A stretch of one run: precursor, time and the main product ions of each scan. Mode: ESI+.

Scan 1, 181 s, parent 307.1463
<110.9821, 100> <169.0549, 92>
<173.0594, 53> <190.0941, 81>
<219.0679, 69> <247.0973, 53>
<254.0899, 75> <266.9814, 61>
<288.1573, 32> <289.2798, 76>
<291.1730, 94> <291.2628, 53>
<305.1714, 21>

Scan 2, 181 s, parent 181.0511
<85.0302, 8> <102.9449, 6>
<125.0643, 11> <137.0624, 9>
<140.9595, 7> <181.0483, 100>

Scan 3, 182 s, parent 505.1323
<107.0887, 10> <137.0980, 7>
<166.1309, 8> <181.0491, 12>
<189.0655, 9> <191.1442, 10>
<197.0439, 8> <209.1571, 25>
<237.0928, 9> <281.0616, 7>
<467.2369, 7> <483.9675, 11>
<489.9063, 8> <505.1382, 100>

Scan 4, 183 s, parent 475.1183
<140.0689, 15> <181.0467, 21>
<227.0803, 11> <267.0484, 25>
<274.1355, 22> <311.1507, 27>
<314.2401, 16> <345.1657, 9>
<359.2796, 12> <414.2223, 15>
<419.0457, 17> <439.4873, 8>
<470.2840, 8> <475.1184, 100>

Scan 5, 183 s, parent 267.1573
<98.1357, 3> <99.0409, 6>
<105.0730, 2> <107.0772, 2>
<147.0007, 3> <147.0892, 3>
<159.0800, 7> <183.0971, 3>
<199.0768, 3> <203.1071, 3>
<249.1120, 44> <250.1130, 7>
<265.1413, 5> <267.1556, 100>

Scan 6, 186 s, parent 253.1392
<173.9809, 100> <236.1609, 74>
<248.0074, 68>

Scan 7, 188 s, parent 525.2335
<133.0633, 22> <137.0623, 41>
<162.0773, 19> <163.0722, 24>
<194.0811, 21> <197.0788, 19>
<203.1292, 21> <257.0593, 16>
<274.9896, 17> <286.1398, 20>
<301.1112, 19> <327.1590, 100>
<345.1707, 49> <423.1756, 17>

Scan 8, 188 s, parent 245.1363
<109.0567, 5> <109.1019, 17>
<125.9751, 6> <176.0156, 17>
<200.0066, 21> <210.0466, 10>
<227.1232, 13> <245.1352, 100>

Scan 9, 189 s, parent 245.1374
<97.1032, 8> <99.0716, 5>
<175.1048, 5> <176.9677, 5>
<189.1124, 20> <227.1252, 27>
<245.1404, 100>

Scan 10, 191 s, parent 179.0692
<118.8917, 2> <161.0580, 8>
<179.0665, 100>

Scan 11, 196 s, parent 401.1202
<101.0589, 15> <154.0552, 16>
<205.0410, 16> <215.0716, 12>
<225.1133, 13> <247.0419, 13>
<255.1255, 13> <259.0641, 15>
<339.1880, 13> <353.0451, 12>
<369.1848, 12> <371.1462, 12>
<383.1562, 13> <401.1237, 100>

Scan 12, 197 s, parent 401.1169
<123.0404, 20> <195.0939, 18>
<205.0447, 20> <231.1109, 26>
<255.1160, 17> <259.0578, 36>
<279.0612, 27> <285.0349, 25>
<345.1669, 18> <357.8401, 17>
<365.2373, 23> <381.0950, 38>
<399.1053, 30> <401.1191, 100>

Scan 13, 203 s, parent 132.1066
<86.0966, 100> <88.0163, 40>

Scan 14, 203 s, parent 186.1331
<99.0597, 6> <111.0417, 9>
<125.0617, 7> <125.1007, 8>
<127.0965, 9> <145.1070, 6>
<162.9999, 9> <163.1145, 100>
<164.1069, 6> <165.1121, 6>
<181.1176, 6> <186.1299, 34>

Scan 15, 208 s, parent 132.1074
<86.0940, 100> <86.4557, 46>
<99.0039, 77>

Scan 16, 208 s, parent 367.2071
<109.0657, 52> <191.0993, 73>
<207.0631, 88> <211.0910, 100>
<229.0487, 54> <251.1265, 70>
<291.1498, 46> <293.1344, 49>
<331.1747, 51> <349.1045, 61>
<349.1834, 38> <365.0881, 63>
<365.1394, 56> <365.1973, 72>

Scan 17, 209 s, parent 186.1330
<75.0230, 6> <84.9576, 4>
<116.0726, 5> <127.0922, 10>
<128.0987, 6> <145.1048, 8>
<148.0800, 6> <163.0199, 5>
<163.1143, 100> <164.1173, 8>
<180.1011, 5> <181.1238, 12>
<182.1290, 7> <186.1334, 43>

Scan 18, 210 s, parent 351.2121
<176.0713, 27> <217.1568, 19>
<219.0549, 15> <219.0861, 27>
<281.0179, 20> <290.9611, 16>
<315.1904, 13> <317.0064, 23>
<330.7746, 7> <331.0477, 10>
<333.2096, 11> <334.2100, 21>
<349.2076, 29> <351.2084, 100>

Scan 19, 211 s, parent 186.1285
<117.0743, 6> <127.0954, 4>
<145.1046, 21> <161.1045, 7>
<161.9483, 5> <161.9673, 5>
<162.0983, 12> <163.1152, 100>
<164.1168, 15> <167.1049, 7>
<181.1247, 28> <186.1298, 94>

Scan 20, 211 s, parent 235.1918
<86.0983, 73> <99.9854, 38>
<170.9411, 56> <212.9500, 53>
<217.1006, 49> <229.9980, 100>

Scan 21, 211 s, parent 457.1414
<125.0197, 64> <147.0279, 74>
<176.1131, 65> <193.0824, 64>
<194.9868, 87> <232.0631, 62>
<234.0868, 100> <255.0483, 51>
<272.1354, 62> <291.2326, 74>
<318.0663, 62> <398.2534, 51>
<442.2833, 70> <455.2818, 52>

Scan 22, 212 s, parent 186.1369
<128.0957, 8> <141.0082, 6>
<144.0007, 7> <145.1085, 8>
<160.9729, 5> <163.1150, 100>
<163.9097, 6> <164.1185, 8>
<181.1255, 51> <182.1273, 14>

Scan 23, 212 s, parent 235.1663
<86.0974, 100> <145.0471, 67>
<162.0429, 69> <216.9321, 56>
<217.1169, 53> <233.0292, 30>

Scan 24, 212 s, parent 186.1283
<93.0362, 7> <95.0158, 7>
<127.0933, 11> <145.1041, 8>
<145.9433, 8> <162.0987, 12>
<163.1141, 100> <163.9367, 6>
<164.1174, 11> <181.1243, 30>
<181.9468, 8> <186.1301, 53>

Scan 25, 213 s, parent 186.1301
<79.0210, 11> <89.0430, 11>
<95.0250, 10> <127.0905, 7>
<162.0928, 8> <163.0729, 6>
<163.1155, 100> <164.1145, 12>
<165.1194, 6> <175.0575, 7>
<181.1281, 41> <181.9480, 11>
<182.1222, 21> <186.1313, 48>

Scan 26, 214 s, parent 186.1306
<108.0786, 9> <125.0588, 9>
<127.0924, 14> <163.1137, 100>
<164.1100, 5> <181.1299, 27>
<186.1309, 80>

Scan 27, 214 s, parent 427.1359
<118.0951, 16> <143.1064, 16>
<183.1683, 13> <230.0488, 20>
<266.1472, 26> <303.1226, 16>
<321.9208, 16> <359.1246, 19>
<367.3317, 27> <373.9997, 17>
<384.1816, 15> <386.2307, 19>
<425.2450, 41> <427.1379, 100>

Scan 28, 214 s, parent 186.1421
<89.9395, 5> <97.0481, 6>
<99.0577, 8> <135.0765, 8>
<143.9507, 6> <161.1011, 6>
<163.1160, 100> <164.1094, 5>
<181.1291, 26>

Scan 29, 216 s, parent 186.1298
<127.0948, 14> <141.0011, 6>
<145.1003, 5> <146.1091, 6>
<162.9072, 5> <163.1145, 100>
<164.1128, 6> <165.1099, 10>
<169.0818, 8> <177.0167, 7>
<181.1252, 70> <182.1243, 9>
<183.1243, 8> <186.1296, 85>

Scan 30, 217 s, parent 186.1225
<84.9604, 9> <136.0108, 9>
<144.0891, 11> <153.0934, 8>
<163.1174, 100> <164.1189, 18>
<181.1245, 42> <182.1213, 12>

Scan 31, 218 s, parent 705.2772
<84.0790, 4> <137.0599, 7>
<163.0750, 6> <167.0733, 5>
<181.0499, 100> <182.0526, 13>
<199.0644, 7> <325.0895, 7>
<343.1017, 31> <344.1145, 9>
<513.7725, 4> <587.0214, 4>
<644.0136, 5>

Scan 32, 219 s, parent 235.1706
<86.0994, 95> <195.1015, 100>

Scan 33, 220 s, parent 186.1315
<107.0491, 12> <114.0930, 12>
<118.0741, 13> <135.0790, 10>
<145.1012, 12> <162.9952, 8>
<163.1142, 100> <164.1133, 33>
<181.1228, 62> <181.9800, 19>
<182.1189, 16> <186.1295, 83>

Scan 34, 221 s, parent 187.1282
<95.0137, 16> <97.9910, 13>
<102.9677, 15> <108.0575, 13>
<127.0963, 17> <131.9720, 11>
<145.1051, 48> <161.9987, 10>
<163.1146, 100> <165.1116, 7>
<169.1194, 13> <177.0199, 12>
<181.1227, 31> <182.1294, 16>

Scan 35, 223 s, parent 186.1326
<93.0727, 5> <95.0147, 4>
<99.0662, 7> <123.1155, 5>
<145.1054, 16> <162.1053, 4>
<163.1148, 87> <164.1170, 10>
<170.9437, 4> <179.9836, 4>
<181.1281, 29> <181.9488, 6>
<182.1195, 7> <186.1319, 100>

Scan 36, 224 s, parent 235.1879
<86.0963, 100> <194.9475, 36>
<195.0957, 32> <207.0567, 26>

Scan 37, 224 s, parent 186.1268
<95.0169, 5> <102.0379, 5>
<121.0719, 10> <127.0929, 10>
<145.1040, 12> <163.1159, 100>
<164.1194, 9> <180.0156, 7>
<181.1263, 34> <186.1306, 70>

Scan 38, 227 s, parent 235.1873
<86.0973, 100> <172.0707, 45>
<173.0573, 76> <192.9456, 39>
<201.1125, 37> <205.0952, 53>
<205.2244, 26> <216.1221, 58>
<217.0999, 46>

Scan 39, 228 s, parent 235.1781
<86.0950, 19> <171.0959, 2>
<175.0727, 3> <175.1083, 3>
<191.0934, 3> <205.0785, 4>
<212.9981, 4> <217.0854, 2>
<217.1063, 3> <235.1809, 100>

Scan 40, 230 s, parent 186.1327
<89.0423, 6> <93.0404, 6>
<99.0636, 5> <107.0495, 4>
<128.0969, 7> <145.1032, 9>
<146.1140, 6> <163.1137, 100>
<164.1175, 19> <179.9971, 5>
<181.1248, 43> <182.1322, 4>
<186.1307, 96>

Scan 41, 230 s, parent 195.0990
<179.0591, 10> <195.0995, 100>

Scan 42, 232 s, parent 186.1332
<79.0246, 13> <87.0251, 9>
<99.0695, 12> <111.0508, 10>
<127.0928, 8> <128.0954, 10>
<145.1048, 23> <146.1113, 10>
<163.1125, 89> <164.1128, 21>
<169.0800, 9> <181.1214, 32>
<182.1199, 19> <186.1303, 100>

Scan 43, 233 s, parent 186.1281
<93.0393, 4> <107.0526, 4>
<127.0948, 8> <145.1063, 7>
<163.1143, 100> <164.1169, 21>
<181.1246, 17> <186.1308, 72>

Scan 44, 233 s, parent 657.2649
<141.0531, 12> <157.0619, 28>
<167.0780, 12> <174.0529, 11>
<181.0509, 100> <182.0568, 25>
<199.0604, 11> <204.0824, 12>
<237.0278, 11> <343.0987, 61>
<344.0948, 11> <367.0342, 11>
<553.1801, 11> <583.1177, 11>

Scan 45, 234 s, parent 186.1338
<75.0247, 5> <99.0623, 10>
<107.0537, 8> <127.0922, 4>
<141.0168, 4> <149.0599, 6>
<163.1142, 81> <164.1165, 7>
<181.1261, 38> <182.1235, 4>
<186.1313, 100>

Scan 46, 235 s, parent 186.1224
<79.0232, 4> <127.0944, 9>
<145.1072, 6> <146.1050, 4>
<163.1156, 100> <164.1155, 19>
<181.1257, 17>

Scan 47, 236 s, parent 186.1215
<77.0089, 5> <93.0360, 4>
<99.0640, 6> <111.0505, 6>
<127.0959, 5> <145.1039, 16>
<146.1015, 4> <163.0418, 4>
<163.1148, 100> <164.1182, 12>
<181.1245, 67> <182.1289, 10>

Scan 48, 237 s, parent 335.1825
<179.0622, 28> <187.0913, 20>
<199.0944, 19> <209.0287, 19>
<210.9655, 18> <234.9911, 16>
<257.0700, 18> <260.0849, 19>
<273.1212, 13> <284.0533, 14>
<284.0806, 12> <295.1426, 17>
<307.1237, 18> <335.1873, 100>

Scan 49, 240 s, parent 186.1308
<89.0468, 5> <99.0651, 6>
<100.0618, 5> <121.0717, 5>
<127.0955, 6> <145.1062, 19>
<147.1033, 5> <153.9571, 5>
<163.1156, 100> <164.1134, 10>
<181.1262, 26> <182.1248, 8>
<186.1298, 67>

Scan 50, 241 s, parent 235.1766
<86.0956, 82> <87.1000, 8>
<135.1241, 22> <181.0661, 13>
<186.1806, 14> <188.0315, 11>
<199.9400, 11> <210.9337, 10>
<227.0615, 5> <229.9944, 31>
<231.9296, 12> <235.1785, 100>

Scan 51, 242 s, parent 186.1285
<121.0606, 5> <127.0911, 6>
<145.1012, 14> <159.9733, 7>
<161.0949, 5> <163.1136, 100>
<164.1183, 14> <165.1180, 9>
<180.1190, 6> <181.0951, 5>
<181.1251, 41> <182.1240, 4>
<186.1314, 82>

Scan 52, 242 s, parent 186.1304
<75.0235, 7> <127.1018, 6>
<145.1023, 5> <163.1143, 100>
<164.1166, 9> <181.1265, 36>
<181.9494, 5> <182.1238, 6>
<186.1300, 94>

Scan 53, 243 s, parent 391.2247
<83.0885, 29> <97.0640, 25>
<103.0555, 36> <111.0765, 18>
<133.1041, 27> <207.0958, 20>
<213.1117, 38> <229.9273, 18>
<245.0299, 35> <249.1478, 26>
<249.9666, 24> <355.2155, 21>
<373.2196, 100> <374.2274, 21>

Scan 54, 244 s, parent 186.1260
<121.0702, 4> <127.0922, 9>
<145.1066, 15> <163.1145, 100>
<164.1171, 11> <181.1241, 25>
<182.1253, 4>

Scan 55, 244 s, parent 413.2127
<127.0775, 17> <137.0099, 17>
<175.0750, 17> <191.1412, 16>
<227.1280, 22> <229.0753, 15>
<237.1207, 15> <245.1302, 15>
<250.1080, 21> <267.0739, 20>
<269.0372, 17> <388.2884, 14>
<399.2671, 18> <413.2181, 100>

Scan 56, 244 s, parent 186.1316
<99.0631, 7> <145.1053, 14>
<163.1158, 100> <164.1181, 20>
<181.1232, 30> <186.1307, 61>

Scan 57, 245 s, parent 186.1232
<87.0283, 5> <99.0620, 5>
<107.0493, 5> <121.0696, 6>
<131.0864, 5> <143.0908, 7>
<145.1037, 19> <163.1172, 100>
<164.1169, 8> <181.1286, 15>
<182.1250, 8>

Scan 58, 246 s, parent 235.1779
<86.0949, 7> <213.9915, 7>
<235.1797, 100>

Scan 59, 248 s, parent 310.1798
<117.0920, 16> <121.0622, 32>
<123.0786, 14> <193.1055, 100>
<216.0902, 16> <241.1048, 16>
<250.1100, 14> <251.1290, 30>
<253.2905, 15> <272.8854, 27>
<274.1606, 15> <275.2030, 16>
<291.1546, 19> <310.1767, 63>

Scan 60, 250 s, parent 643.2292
<97.0618, 57> <191.0679, 47>
<193.0934, 61> <209.0814, 61>
<225.0732, 90> <263.0958, 100>
<269.0702, 80> <326.1109, 48>
<401.1720, 52> <413.1683, 50>
<417.1476, 46> <433.1070, 59>
<623.2471, 61> <640.3726, 62>

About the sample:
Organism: Homo sapiens
Instrument: maXis
Study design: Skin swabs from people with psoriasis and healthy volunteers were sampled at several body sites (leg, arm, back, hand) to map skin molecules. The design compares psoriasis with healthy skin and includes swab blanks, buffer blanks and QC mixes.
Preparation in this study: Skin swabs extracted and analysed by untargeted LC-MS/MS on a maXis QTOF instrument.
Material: skin swab
Clinical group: healthy
Data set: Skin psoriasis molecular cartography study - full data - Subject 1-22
